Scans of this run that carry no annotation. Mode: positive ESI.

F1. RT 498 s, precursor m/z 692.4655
# major
103.043; 117.095; 175.136; 375.201; 389.254; 433.241; 491.281; 549.327; 607.369; 665.403

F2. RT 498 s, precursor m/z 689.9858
# major
117.095; 157.122; 175.136; 233.178; 375.203; 389.256; 433.242; 491.285; 607.370; 665.409

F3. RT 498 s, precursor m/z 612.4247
# major
612.417
# moderate
117.095; 389.252; 447.293; 505.336; 563.375
# minor
157.107; 175.137; 233.175; 313.199

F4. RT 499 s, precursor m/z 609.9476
# major
117.095; 133.088; 157.108; 175.136; 313.200; 331.210; 389.251; 447.297; 505.336; 563.377

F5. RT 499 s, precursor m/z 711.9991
# major
115.079; 117.094; 131.075; 175.137; 233.177; 708.477; 708.794; 708.981; 709.127; 709.461

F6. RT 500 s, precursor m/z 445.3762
# major
165.095; 205.127
# moderate
137.102; 149.100; 151.080; 166.099; 177.095; 191.110; 203.110; 231.141

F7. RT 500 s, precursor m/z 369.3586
# major
95.091; 109.105; 121.105; 135.121; 147.120; 149.135; 161.136; 175.151; 189.167; 369.353

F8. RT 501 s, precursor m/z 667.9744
# major
117.096; 175.137; 389.252; 447.255; 505.305; 641.446; 641.939; 664.774; 665.098; 665.435

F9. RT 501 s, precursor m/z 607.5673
# major
369.354; 370.357
# moderate
135.121; 149.136; 163.151; 189.167; 203.183; 205.198; 257.229; 285.260

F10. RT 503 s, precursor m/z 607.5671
# major
369.353; 370.356
# moderate
135.121; 149.136; 163.151; 189.167; 203.182; 205.198; 257.230; 285.261

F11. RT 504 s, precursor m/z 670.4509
# major
670.441
# moderate
117.095; 157.107; 447.288
# minor
99.085; 175.134; 389.217; 389.249; 505.338; 610.405

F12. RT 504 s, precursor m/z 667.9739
# major
117.094; 175.138; 233.179; 389.252; 664.456; 664.765; 664.952; 665.100; 665.435; 665.762

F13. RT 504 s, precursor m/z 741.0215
# major
99.085; 115.079; 117.095; 157.125; 175.136; 186.127; 233.178; 389.250; 419.226; 447.295

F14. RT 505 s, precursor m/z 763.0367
# major
99.084; 103.042; 115.078; 117.096; 157.125; 175.136; 186.127; 233.178; 447.294; 759.511

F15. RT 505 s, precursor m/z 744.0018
# major
115.080; 117.095; 157.125; 175.136; 186.127; 233.179; 389.251; 447.294; 505.335; 651.390

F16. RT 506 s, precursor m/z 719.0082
# major
99.085; 103.044; 115.080; 117.095; 157.124; 175.136; 233.176; 389.254; 433.242; 665.407

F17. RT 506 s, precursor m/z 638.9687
# major
117.094; 175.136; 233.178; 389.251; 447.298; 505.334; 635.412; 635.747; 636.082; 636.415

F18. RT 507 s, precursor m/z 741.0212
# major
117.095; 157.124; 175.137; 233.177; 389.253; 409.270; 447.293; 496.335; 505.334; 737.501

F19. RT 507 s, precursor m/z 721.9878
# major
115.079; 117.095; 157.109; 175.136; 233.179; 389.251; 433.241; 447.294; 607.367; 665.410

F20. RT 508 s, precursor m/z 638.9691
# major
117.095; 175.137; 389.251; 447.295; 505.336; 563.380; 635.411; 635.750; 636.085; 636.416

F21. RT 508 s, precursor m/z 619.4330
# major
87.050; 115.079; 117.095; 133.090; 157.126; 175.136; 389.252; 447.294; 505.335; 563.376

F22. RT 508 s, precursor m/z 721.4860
# major
99.086; 103.043; 115.078; 117.094; 175.136; 186.127; 233.177; 313.198; 389.258; 665.413

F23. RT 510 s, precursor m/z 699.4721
# major
117.095; 175.135; 389.216; 389.254; 447.261; 505.302; 563.344; 621.382; 670.457; 679.428

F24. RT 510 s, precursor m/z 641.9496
# major
117.095; 175.136; 233.175; 313.199; 389.251; 447.292; 505.336; 563.377; 621.418; 640.427

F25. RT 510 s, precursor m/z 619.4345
# major
87.049; 117.095; 175.136; 233.177; 313.197; 389.248; 447.294; 505.336; 539.306; 597.350

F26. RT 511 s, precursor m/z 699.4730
# major
117.058; 117.095; 175.137; 389.218; 389.253; 447.257; 447.297; 563.343; 621.391; 679.431

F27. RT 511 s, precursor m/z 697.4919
# major
115.080; 117.094; 175.137; 233.177; 389.250; 447.268; 447.293; 505.297; 563.346; 621.383

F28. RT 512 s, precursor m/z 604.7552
# major
117.096; 135.121; 369.353; 370.358; 385.348; 447.293
# moderate
149.136; 203.182; 217.196; 367.336

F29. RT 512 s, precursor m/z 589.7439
# major
89.063; 117.094; 175.137; 313.201; 389.253; 393.210; 447.296; 451.248; 505.339; 567.334

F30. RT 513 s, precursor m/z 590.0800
# major
99.085; 117.096; 175.135; 313.202; 331.212; 389.253; 393.213; 447.291; 505.336; 567.335

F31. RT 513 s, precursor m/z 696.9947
# major
115.080; 117.059; 117.095; 157.127; 175.135; 389.253; 447.259; 505.335; 693.470; 693.980

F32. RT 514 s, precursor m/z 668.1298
# major
87.051; 89.065; 115.079; 117.095; 133.089; 175.136; 233.177; 389.234; 447.294; 610.414

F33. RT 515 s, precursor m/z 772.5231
# major
117.095; 157.107; 175.135; 186.127; 233.177; 389.255; 477.271; 651.394; 709.434; 767.476

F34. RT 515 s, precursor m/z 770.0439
# major
99.084; 117.095; 157.125; 175.137; 186.127; 233.178; 389.253; 447.293; 709.431; 767.480

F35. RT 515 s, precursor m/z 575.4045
# major
117.095; 175.137; 313.198; 331.211; 349.186; 389.247; 418.248; 447.293; 465.270; 505.327

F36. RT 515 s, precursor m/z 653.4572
# major
87.048; 89.065; 99.086; 117.095; 133.089; 175.135; 177.115; 233.177; 389.256; 595.731

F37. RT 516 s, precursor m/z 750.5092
# major
99.085; 117.095; 175.136; 233.177; 447.294; 505.337; 607.367; 747.483; 747.821; 748.151

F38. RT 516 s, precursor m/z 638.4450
# major
89.064; 99.085; 115.080; 117.094; 133.088; 175.136; 177.114; 349.185; 447.289; 635.405

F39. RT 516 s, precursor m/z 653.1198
# major
89.063; 99.084; 117.094; 133.089; 175.136; 233.176; 389.248; 447.293; 505.335; 563.376

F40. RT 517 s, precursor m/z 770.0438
# major
87.047; 99.085; 103.044; 115.080; 117.095; 157.106; 157.125; 175.136; 389.253; 766.519

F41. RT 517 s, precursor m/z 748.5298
# major
117.095; 175.136; 233.176; 389.251; 447.289; 665.406; 744.843; 745.181; 745.513; 745.845

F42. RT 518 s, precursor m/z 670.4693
# major
117.095; 157.124; 175.135; 233.176; 313.202; 389.254; 447.298; 505.337; 563.378; 621.416

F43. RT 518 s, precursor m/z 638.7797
# major
115.079; 117.094; 133.090; 175.136; 177.117; 389.251; 447.296; 481.266; 563.379; 597.343

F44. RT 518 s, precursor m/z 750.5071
# major
117.095; 175.136; 186.129; 389.252; 447.295; 723.443; 747.485; 747.818; 748.155; 748.485

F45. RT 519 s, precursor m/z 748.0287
# major
117.094; 175.136; 233.176; 744.845; 745.181; 745.517; 745.848
# moderate
157.124; 744.497; 746.183

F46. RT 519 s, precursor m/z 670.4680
# major
117.095; 157.106; 175.135; 313.200; 331.212; 389.252; 447.293; 505.334; 563.376; 621.420

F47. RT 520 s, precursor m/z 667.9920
# major
117.095; 175.136; 233.176; 389.252; 447.292; 505.335; 563.379; 621.420; 664.424; 664.756

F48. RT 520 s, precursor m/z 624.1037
# major
117.095; 133.089; 175.136; 233.175; 389.254; 447.294; 505.329; 622.029
# moderate
553.316; 611.362

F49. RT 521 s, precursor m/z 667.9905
# major
117.095; 175.136; 389.253; 447.293; 505.335; 563.378; 621.420; 664.426; 664.759; 665.095

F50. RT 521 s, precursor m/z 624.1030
# major
117.095; 133.089; 175.136; 233.177; 389.254; 447.293; 505.334; 611.365; 621.419; 622.029

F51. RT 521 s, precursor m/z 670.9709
# major
117.094; 175.135; 371.241; 389.253; 447.291; 505.336; 506.340; 563.375; 621.417; 669.445

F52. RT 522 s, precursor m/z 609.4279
# major
117.094; 133.088; 175.136; 331.213; 371.239; 389.251; 393.209; 447.292; 505.334; 563.376

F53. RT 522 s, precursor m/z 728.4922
# major
728.482
# moderate
117.094; 175.135; 389.251; 447.292
# minor
117.058; 157.107; 233.178; 447.260; 505.302

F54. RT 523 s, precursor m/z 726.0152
# major
99.085; 108.090; 117.059; 117.095; 157.125; 175.136; 233.177; 389.250; 447.282; 505.329

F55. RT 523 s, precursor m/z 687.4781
# major
89.064; 115.079; 117.095; 133.090; 157.125; 166.093; 175.137; 177.114; 629.420; 667.423

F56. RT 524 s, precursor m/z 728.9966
# major
99.085; 117.094; 157.125; 175.137; 233.178; 389.254; 447.295; 505.339; 563.374; 727.465

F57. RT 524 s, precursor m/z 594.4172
# major
117.094; 175.136; 313.199; 349.187; 389.247; 407.225; 447.295; 505.331; 563.374; 581.355

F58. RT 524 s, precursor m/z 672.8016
# major
670.456; 670.961
# moderate
87.049; 117.095; 133.090; 175.137; 177.116; 505.332; 669.448; 669.953

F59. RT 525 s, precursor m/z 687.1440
# major
99.084; 115.080; 117.096; 133.090; 157.126; 175.136; 447.289; 505.325; 629.418; 630.094

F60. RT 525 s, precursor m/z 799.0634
# major
99.085; 117.095; 157.107; 157.125; 175.136; 233.177; 447.295; 651.397; 767.476; 796.520

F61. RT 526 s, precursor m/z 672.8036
# major
117.095; 133.090; 669.446; 670.458; 670.960
# moderate
89.065; 99.086; 175.135; 389.251; 669.957

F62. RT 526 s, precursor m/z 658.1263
# major
89.064; 115.079; 117.096; 133.088; 157.125; 175.138; 177.114; 233.179; 447.291; 655.433

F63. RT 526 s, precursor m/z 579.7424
# major
117.095; 133.090; 175.139; 305.160; 313.200; 331.213; 363.202; 389.254; 447.296; 505.337

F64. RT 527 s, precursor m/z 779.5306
# major
115.079; 117.095; 157.108; 157.127; 175.137; 233.179; 389.254; 447.295; 505.335; 549.331

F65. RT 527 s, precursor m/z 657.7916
# major
89.063; 99.085; 115.080; 117.095; 133.090; 175.137; 177.117; 389.255; 505.331; 655.423

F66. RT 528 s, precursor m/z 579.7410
# major
117.095; 175.137; 233.178; 299.140; 313.202; 331.210; 389.253; 447.291; 454.285; 505.339

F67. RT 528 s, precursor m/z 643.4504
# major
89.065; 115.080; 117.095; 133.090; 175.136; 177.115; 447.295; 640.083; 640.425; 641.424

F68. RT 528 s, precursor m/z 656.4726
# major
89.064; 115.080; 117.095; 133.090; 157.125; 175.137; 233.176; 389.253; 447.292; 505.333

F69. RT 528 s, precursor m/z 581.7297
# major
299.142
# moderate
117.094; 175.135; 300.145; 389.253; 447.293
# minor
99.085; 313.199; 363.197; 425.263

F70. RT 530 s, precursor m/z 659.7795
# major
117.094; 175.136; 331.211; 389.253; 447.294; 481.262; 505.336; 563.376; 597.348; 655.386

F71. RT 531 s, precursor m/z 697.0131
# major
115.079; 117.094; 175.136; 233.177; 389.253; 447.294; 505.338; 563.378; 621.419; 679.462

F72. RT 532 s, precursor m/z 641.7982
# major
117.095; 133.090; 175.136; 389.253; 447.292; 505.336; 611.360; 621.419; 639.413; 639.745

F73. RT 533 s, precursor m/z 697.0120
# major
117.095; 175.135; 233.176; 389.252; 447.293; 505.336; 693.453; 693.788; 694.120; 694.454

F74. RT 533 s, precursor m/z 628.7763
# major
223.065; 225.046; 285.011; 299.064; 355.071; 356.072; 357.068; 359.030
# moderate
117.094; 505.337

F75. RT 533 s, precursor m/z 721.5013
# major
87.049; 99.085; 115.079; 117.094; 133.090; 157.125; 166.092; 175.135; 177.116; 721.494

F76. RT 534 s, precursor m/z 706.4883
# major
87.049; 89.063; 99.084; 115.078; 117.095; 133.089; 157.126; 175.135; 177.115; 233.178

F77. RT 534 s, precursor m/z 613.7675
# major
117.094; 133.088; 175.136; 349.184; 355.070; 356.071; 389.250; 447.293; 505.330; 611.389

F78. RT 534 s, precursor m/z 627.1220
# major
223.066; 225.046; 285.011; 299.063; 355.071; 356.071; 359.030
# moderate
117.095; 371.103; 624.736

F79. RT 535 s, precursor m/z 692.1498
# major
99.085; 117.095; 133.089; 157.126; 175.136; 177.114; 233.175; 389.254; 447.291; 505.331

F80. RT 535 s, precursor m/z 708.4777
# major
87.049; 89.063; 99.083; 115.078; 117.095; 133.090; 175.135; 177.115; 706.464; 706.966

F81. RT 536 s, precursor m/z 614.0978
# major
117.095; 133.089; 175.136; 313.203; 355.072; 389.253; 447.291; 505.335; 563.376; 581.353

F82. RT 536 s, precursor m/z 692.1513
# major
89.065; 99.085; 115.079; 117.095; 133.090; 157.126; 175.135; 233.177; 447.292; 505.332

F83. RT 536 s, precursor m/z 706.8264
# major
89.064; 115.079; 117.095; 133.090; 157.125; 175.138; 233.180; 447.292; 505.338; 648.775

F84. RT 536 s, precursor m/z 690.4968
# major
89.065; 99.085; 115.079; 117.095; 133.090; 175.135; 177.116; 233.179; 389.251; 447.287

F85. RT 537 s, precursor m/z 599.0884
# major
117.095; 133.091; 175.136; 233.178; 313.201; 389.251; 447.294; 505.335; 563.381; 595.367

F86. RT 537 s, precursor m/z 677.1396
# major
89.065; 99.086; 115.080; 117.096; 133.090; 157.126; 175.136; 177.114; 233.177; 391.236

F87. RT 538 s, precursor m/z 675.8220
# major
87.048; 89.065; 99.086; 115.080; 117.095; 133.090; 175.135; 177.115; 233.178; 447.296

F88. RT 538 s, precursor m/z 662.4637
# major
115.079; 117.095; 133.090; 157.127; 175.136; 177.115; 233.178; 389.252; 505.333; 659.433

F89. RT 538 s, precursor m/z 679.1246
# major
679.118
# moderate
87.048; 89.064; 99.085; 115.080; 117.096; 133.089; 157.126; 175.137; 677.428

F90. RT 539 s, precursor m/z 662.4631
# major
89.064; 99.085; 115.079; 117.095; 133.090; 175.136; 177.117; 405.250; 637.417; 659.435

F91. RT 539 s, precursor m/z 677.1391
# major
89.065; 99.084; 115.079; 117.095; 133.090; 157.125; 175.136; 177.115; 233.178; 389.250

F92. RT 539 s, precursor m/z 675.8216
# major
115.080; 117.095; 133.090; 157.127; 175.136; 233.177; 389.251; 447.292; 673.430; 674.101

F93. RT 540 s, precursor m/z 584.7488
# major
117.096; 133.090; 175.136; 299.141; 301.157; 313.202; 389.254; 447.294; 505.337; 563.382

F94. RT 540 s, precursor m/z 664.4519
# major
89.065; 117.095; 133.090; 175.135; 177.116; 389.248; 447.292; 477.307; 505.330; 563.375

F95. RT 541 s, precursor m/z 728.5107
# major
728.500
# moderate
117.095; 157.126; 175.135; 233.178; 389.252; 447.295; 505.334; 563.379; 679.458

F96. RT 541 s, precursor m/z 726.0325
# major
115.079; 117.095; 175.137; 233.176; 389.253; 447.294; 505.334; 563.379; 621.422; 679.464

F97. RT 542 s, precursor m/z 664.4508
# major
99.085; 117.095; 133.091; 157.125; 175.137; 389.252; 447.295; 491.309; 505.334; 563.375

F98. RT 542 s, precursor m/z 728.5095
# major
728.499
# moderate
117.095; 175.136; 389.253; 447.296; 505.335; 563.378; 621.419; 679.458
# minor
233.178

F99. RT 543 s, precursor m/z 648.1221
# major
99.085; 115.079; 117.095; 133.089; 157.125; 175.136; 177.117; 447.291; 505.335; 563.375

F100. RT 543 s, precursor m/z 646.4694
# major
89.064; 115.079; 117.094; 133.090; 175.137; 389.253; 447.293; 505.334; 563.379; 643.414

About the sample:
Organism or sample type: Mus musculus
Acquired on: impact
Study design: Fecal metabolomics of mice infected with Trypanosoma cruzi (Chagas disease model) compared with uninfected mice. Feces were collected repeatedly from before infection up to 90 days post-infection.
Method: LC-MS C18 positive ESI, maXis Impact
Extract: 50% methanol
Health: Chagas disease (infected)
Latitude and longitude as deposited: 32.84 N, 117.26 W
Treatment: Trypanosoma cruzi infection (CL+Luc)
Material: feces
Time: day 90 post-infection
Infection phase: post
Tags: Chagas, fecal, Trypanosoma cruzi
